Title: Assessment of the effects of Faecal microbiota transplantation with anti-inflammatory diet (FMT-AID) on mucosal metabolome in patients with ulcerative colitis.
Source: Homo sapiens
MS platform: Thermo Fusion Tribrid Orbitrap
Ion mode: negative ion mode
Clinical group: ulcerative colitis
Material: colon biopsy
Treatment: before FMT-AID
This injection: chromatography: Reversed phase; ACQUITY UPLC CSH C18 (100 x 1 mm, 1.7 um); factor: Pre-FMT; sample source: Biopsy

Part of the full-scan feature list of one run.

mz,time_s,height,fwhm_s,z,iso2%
273.0730,143,1.1e4,28,-,-
235.0395,143,9.2e3,34,-,-
243.0696,143,8.5e3,14,-,-
135.0450,143,7.0e3,25,-,-
166.0145,145,4.3e4,98,-,-
247.9625,145,1.4e4,23,-,-
329.0853,145,1.2e4,34,-,-
456.0841,145,1.1e4,9,-,-
208.9344,145,7.0e3,25,-,-
180.0666,147,9.0e4,14,-,-
312.0951,147,8.7e4,39,1,-
175.0247,147,4.3e4,12,-,-
316.0416,147,4.2e4,14,-,-
89.0151,147,1.4e4,25,-,-
378.0121,147,1.2e4,11,-,-
232.9981,147,1.1e4,21,-,-
115.0206,147,9.8e3,73,-,-
327.9979,147,8.8e3,27,-,-
148.0073,147,8.7e3,23,-,-
144.1029,147,7.7e3,9,-,-
221.0820,147,6.6e3,21,-,-
289.0335,147,6.6e3,21,-,-
173.5382,148,3.6e4,7,-,-
310.0247,148,2.9e4,12,-,-
171.0274,148,2.7e4,16,-,-
383.1225,148,2.3e4,11,-,-
324.9890,148,1.8e4,12,-,-
370.9965,148,1.3e4,25,-,-
300.0257,148,1.1e4,23,-,-
260.0090,148,8.3e3,16,-,-
196.0616,148,7.4e3,12,-,-
252.9164,148,6.4e3,20,-,-
284.9913,148,6.1e3,9,-,-
289.0579,150,1.4e4,27,-,-
259.9339,150,7.8e3,48,-,-
158.0142,150,7.5e3,51,-,-
330.0610,150,7.4e3,25,-,-
188.0928,150,7.2e3,14,-,-
374.1207,152,7.5e4,16,1,-
88.0402,152,5.2e4,18,-,-
198.0384,152,3.5e4,16,-,-
243.0543,152,1.2e4,11,-,-
132.0123,152,1.0e4,110,-,-
347.1098,152,8.8e3,12,-,-
112.0038,152,8.1e3,28,-,-
341.0392,154,7.4e4,20,-,-
369.0611,154,4.9e4,25,-,-
554.1236,154,2.8e4,20,-,-
383.0861,154,2.3e4,20,-,-
289.0774,154,2.2e4,21,-,-
244.0595,154,2.1e4,16,-,-
290.0651,154,1.8e4,18,-,-
243.0555,154,1.7e4,12,-,-
243.0697,154,1.6e4,12,-,-
437.9674,154,1.3e4,25,-,-
196.9854,154,1.3e4,36,-,-
243.0211,154,1.0e4,23,-,-
307.0553,154,9.6e3,25,-,-
341.0299,155,8.8e4,18,1,-
387.9849,155,7.8e4,18,1,-
333.0942,155,7.3e4,20,1,-
357.0554,155,6.9e4,16,1,-
280.0424,155,6.7e4,21,-,-
319.0784,155,6.5e4,18,1,-
379.0373,155,6.1e4,16,1,-
511.1433,155,6.1e4,14,1,-
473.0742,155,2.2e4,16,-,-
200.0564,155,1.9e4,25,-,-
269.0589,155,1.9e4,14,-,-
455.9724,155,1.8e4,18,-,-
342.9875,155,1.3e4,43,-,-
373.0204,155,1.1e4,32,-,-
325.0444,155,1.0e4,16,-,-
333.0577,155,9.9e3,18,-,-
333.0320,155,9.6e3,16,-,-
443.0135,155,6.9e3,20,-,-
72.2667,155,6.9e3,9,-,-
231.0201,155,6.5e3,11,-,-
91.0130,157,4.0e4,23,-,-
304.0413,157,2.5e4,20,-,-
418.0920,157,2.2e4,18,-,-
289.0785,157,2.1e4,12,-,-
110.0246,157,2.1e4,44,-,-
146.9232,157,2.1e4,39,-,-
243.0707,157,1.6e4,14,-,-
331.0784,157,1.4e4,21,-,-
363.0543,157,1.1e4,50,-,-
526.1543,157,1.0e4,9,-,-
299.1349,157,7.4e3,9,-,-
123.0279,157,5.2e3,16,-,-
275.0102,159,5.3e4,32,-,-
321.0154,159,4.9e4,30,-,-
389.0029,159,1.7e4,28,-,-
276.0176,159,1.6e4,28,-,-
140.0352,159,1.5e4,448,-,-
260.0453,159,1.3e4,28,-,-
406.1045,159,1.3e4,11,-,-
284.0257,159,1.1e4,25,-,-
326.9719,159,9.2e3,25,-,-
110.9756,159,6.9e3,16,-,-
